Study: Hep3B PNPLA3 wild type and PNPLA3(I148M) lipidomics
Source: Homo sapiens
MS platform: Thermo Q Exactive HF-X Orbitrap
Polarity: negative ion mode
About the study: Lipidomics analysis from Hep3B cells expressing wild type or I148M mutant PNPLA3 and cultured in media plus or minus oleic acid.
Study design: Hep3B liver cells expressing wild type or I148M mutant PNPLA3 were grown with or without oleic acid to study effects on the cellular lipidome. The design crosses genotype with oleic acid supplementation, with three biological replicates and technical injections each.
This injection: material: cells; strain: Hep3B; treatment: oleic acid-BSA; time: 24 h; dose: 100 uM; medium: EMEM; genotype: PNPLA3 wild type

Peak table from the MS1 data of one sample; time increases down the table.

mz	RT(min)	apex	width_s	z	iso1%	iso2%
1011.640	17.28	4.8e4	17	-	-	-
1126.627	17.28	4.6e4	14	-	-	-
694.634	17.30	2.7e5	5	1	36	-
762.624	17.30	1.3e5	4	-	-	-
811.581	17.30	8.1e4	147	-	-	-
727.647	17.30	6.8e4	21	-	-	-
974.674	17.30	5.7e4	13	-	-	-
873.641	17.30	5.6e4	16	-	-	-
985.637	17.30	4.4e4	18	-	-	-
1261.597	17.30	4.1e4	9	-	-	-
876.642	17.31	9.7e4	6	1	68	-
820.645	17.31	9.7e4	22	1	58	-
481.332	17.31	7.8e4	20	-	-	-
1132.645	17.31	7.4e4	20	-	-	-
778.637	17.31	7.0e4	10	-	-	-
1041.659	17.31	5.5e4	13	1	79	-
629.443	17.31	5.5e4	31	-	-	-
1012.647	17.31	5.2e4	7	-	-	-
1079.629	17.31	4.1e4	18	-	-	-
214.474	17.33	8.9e4	11	-	-	-
917.650	17.33	6.8e4	15	-	-	-
1030.872	17.33	5.4e4	11	-	-	-
852.391	17.33	4.5e4	14	-	-	-
979.693	17.33	4.3e4	12	-	-	-
989.650	17.34	1.5e5	14	1	73	-
1001.841	17.34	9.1e4	7	1	69	66
685.505	17.34	8.6e4	28	-	-	-
1674.382	17.34	8.3e4	10	1	83	60
1125.850	17.34	5.4e4	10	1	98	-
991.902	17.36	1.9e5	6	1	72	-
1059.889	17.36	1.4e5	8	1	74	35
769.570	17.36	1.3e5	79	-	-	-
849.662	17.36	1.2e5	15	-	-	-
973.671	17.36	8.9e4	12	-	-	-
911.706	17.36	6.8e4	15	-	-	-
1199.628	17.36	6.0e4	19	1	89	-
860.163	17.36	5.0e4	8	-	-	-
236.105	17.36	5.0e4	11	-	-	-
847.665	17.36	4.8e4	7	-	-	-
659.455	17.36	4.2e4	10	-	-	-
509.494	17.37	2.8e5	119	-	-	-
780.634	17.37	1.8e5	6	1	50	-
712.646	17.37	1.6e5	6	1	45	-
896.676	17.37	1.4e5	20	1	63	-
1029.868	17.37	1.2e5	11	-	-	-
1057.637	17.37	1.1e5	13	1	58	-
713.538	17.37	6.0e4	85	-	-	-
945.728	17.37	5.0e4	18	1	71	-
867.085	17.37	4.8e4	15	-	-	-
1208.825	17.39	2.6e5	5	1	73	32
1063.654	17.39	2.1e5	18	1	71	21
943.652	17.39	8.2e4	17	1	86	-
1125.623	17.39	6.7e4	18	-	-	-
930.688	17.39	6.6e4	13	-	-	-
1193.610	17.39	5.1e4	14	1	68	-
580.575	17.39	4.4e4	39	-	-	-
664.625	17.40	2.7e5	6	1	61	17
732.613	17.40	1.4e5	5	1	61	-
1131.641	17.40	1.1e5	17	-	-	-
657.475	17.40	7.5e4	61	-	-	-
922.690	17.40	5.2e4	18	-	-	-
650.517	17.40	5.0e4	5	-	-	-
1148.623	17.40	4.7e4	9	-	-	-
1276.813	17.40	4.3e4	4	-	-	-
670.591	17.42	3.8e5	7	1	60	40
697.610	17.42	2.8e5	6	1	38	20
634.614	17.42	2.5e5	7	1	38	-
794.596	17.42	9.7e4	5	-	-	-
795.598	17.42	8.6e4	6	1	43	-
876.683	17.42	8.1e4	14	1	54	-
1007.897	17.42	4.4e4	26	-	-	-
975.673	17.42	4.3e4	11	-	-	-
214.477	17.43	7.1e4	9	-	-	-
568.539	17.43	4.3e4	13	-	-	-
826.633	17.45	1.6e5	7	1	43	-
710.627	17.45	1.3e5	4	1	51	-
668.620	17.45	1.3e5	6	1	45	-
778.614	17.45	1.1e5	5	1	44	-
736.613	17.45	7.2e4	4	-	-	-
862.654	17.45	5.0e4	19	1	66	-
850.669	17.46	4.6e4	9	-	-	-
1023.764	17.47	4.1e4	4	1	69	-
1378.107	17.49	1.2e5	8	1	97	39
1290.151	17.49	5.7e4	6	1	94	-
662.610	17.50	9.2e4	4	-	-	-
870.704	17.52	1.1e5	8	-	-	-
1046.773	17.59	4.0e4	4	-	-	-
706.636	17.62	3.0e5	5	1	52	16
774.623	17.62	2.6e5	5	1	47	18
696.607	17.62	4.0e4	4	-	-	-
852.649	17.64	1.3e5	7	1	58	-
866.664	17.64	1.3e5	33	-	-	-
814.636	17.64	9.5e4	7	1	63	20
758.608	17.65	6.5e4	7	1	48	-
248.945	17.65	4.7e4	22	-	-	-
784.623	17.67	1.3e5	6	1	51	-
710.622	17.68	2.3e5	6	1	61	45
737.642	17.68	1.9e5	6	1	49	-
834.629	17.68	1.1e5	6	1	58	-
674.646	17.68	8.8e4	6	1	40	-
867.668	17.70	8.9e4	32	-	-	-
1006.784	17.70	4.4e4	7	1	47	-
720.613	17.72	2.7e5	5	1	43	11
704.657	17.72	4.0e4	10	-	-	-
762.626	17.73	2.8e5	6	-	-	-
1085.779	17.73	5.7e4	9	1	74	43
750.624	17.76	1.3e5	6	1	47	-
682.636	17.76	1.3e5	6	1	39	-
567.536	17.76	5.2e4	89	-	-	-
747.614	17.78	1.5e5	13	-	-	-
985.748	17.78	6.4e4	9	1	59	-
786.639	17.81	7.8e4	7	1	53	-
738.583	17.83	4.7e4	15	-	-	-
1079.752	17.83	4.0e4	6	1	68	-
1105.768	17.84	1.0e5	6	1	69	-
721.586	17.84	4.4e4	27	-	-	-
556.881	17.86	3.9e4	16	-	-	-
523.509	17.87	2.2e5	142	1	46	-
854.664	17.87	1.7e5	8	1	50	-
202.939	17.87	7.9e4	62	-	-	-
941.696	17.87	4.7e4	16	-	-	-
873.707	17.89	3.0e5	19	1	60	20
747.629	17.89	2.7e5	4	-	-	-
780.673	17.89	1.7e5	5	1	45	-
214.476	17.89	1.3e5	6	-	-	-
1344.271	17.89	1.2e5	5	-	-	-
538.529	17.89	1.2e5	70	-	-	-
668.612	17.89	8.1e4	6	-	-	-
486.997	17.89	7.1e4	32	-	-	-
206.942	17.89	6.3e4	45	-	-	-
582.881	17.89	5.4e4	37	-	-	-
236.930	17.90	1.5e5	186	-	-	-
204.940	17.90	1.4e5	90	-	-	-
694.972	17.90	1.1e5	5	-	-	-
1334.244	17.90	1.0e5	4	1	57	-
689.331	17.90	6.4e4	4	-	-	-
792.617	17.90	6.4e4	5	-	-	-
728.557	17.90	4.8e4	5	-	-	-
302.829	17.90	4.7e4	6	-	-	-
234.929	17.92	9.3e4	167	-	-	-
203.941	17.92	6.6e4	27	-	-	-
249.033	17.92	4.1e4	26	-	-	-
884.720	17.93	2.4e5	6	-	-	-
952.707	17.93	5.7e4	4	-	-	-
1393.915	17.93	5.7e4	13	1	96	-
699.496	17.93	4.9e4	4	-	-	-
682.637	17.96	4.9e4	5	-	-	-
843.592	18.01	1.4e5	72	1	66	-
719.586	18.02	1.1e5	147	1	52	36
802.634	18.02	7.0e4	6	1	46	-
348.954	18.04	4.9e4	79	-	-	-
896.636	18.07	8.7e4	6	1	55	-
788.639	18.09	1.5e5	6	1	45	-
720.652	18.09	1.5e5	6	1	51	-
710.622	18.09	4.0e4	4	-	-	-
845.599	18.10	4.2e4	33	-	-	-
708.652	18.12	1.9e5	6	-	-	-
776.639	18.12	1.6e5	5	-	-	-
1343.901	18.12	1.3e5	9	1	80	35
763.604	18.12	1.1e5	85	-	-	-
1039.902	18.12	5.9e4	6	1	72	25
666.641	18.16	1.1e5	5	-	-	-
734.629	18.16	6.0e4	6	-	-	-
696.652	18.18	2.1e5	6	1	50	14
764.640	18.18	1.6e5	5	1	48	-
230.931	18.18	7.7e4	106	-	-	-
762.600	18.20	1.9e5	100	-	-	-
1420.934	18.20	9.2e4	16	-	-	-
742.632	18.20	5.4e4	111	-	-	-
1391.898	18.21	8.2e4	8	1	71	-
684.457	18.21	4.8e4	6	2	74	-
816.649	18.23	4.4e4	8	-	-	-
1485.903	18.30	5.6e4	8	1	90	52
776.639	18.32	3.8e5	6	1	56	22
1417.916	18.32	1.6e5	8	1	93	73
1446.950	18.32	1.3e5	13	-	-	-
697.464	18.32	7.3e4	8	2	98	-
698.623	18.33	7.6e4	5	1	63	46
326.188	18.35	4.2e4	69	-	-	-
249.032	18.37	4.6e4	22	-	-	-
696.652	18.38	1.8e5	6	1	55	-
764.640	18.38	9.0e4	5	1	40	-
942.718	18.40	8.3e4	20	1	49	-
1511.918	18.41	5.7e4	7	1	78	-
887.723	18.43	2.4e5	21	1	58	-
1443.930	18.43	1.9e5	8	1	96	85
1065.810	18.43	1.1e5	4	1	63	25
706.672	18.43	8.3e4	5	-	-	-
1472.966	18.44	9.6e4	14	-	-	-
1383.933	18.46	1.1e5	9	1	82	49
710.471	18.46	7.9e4	8	2	95	-
1039.795	18.47	2.5e5	7	1	65	30
214.472	18.47	4.3e4	5	-	-	-
889.729	18.50	5.9e4	21	-	-	-
818.725	18.50	4.9e4	6	-	-	-
748.682	18.50	4.5e4	5	-	-	-
248.948	18.50	4.1e4	20	-	-	-
537.525	18.51	2.6e5	124	-	-	-
820.740	18.51	7.2e4	5	1	69	-
1013.780	18.51	7.2e4	9	1	61	-
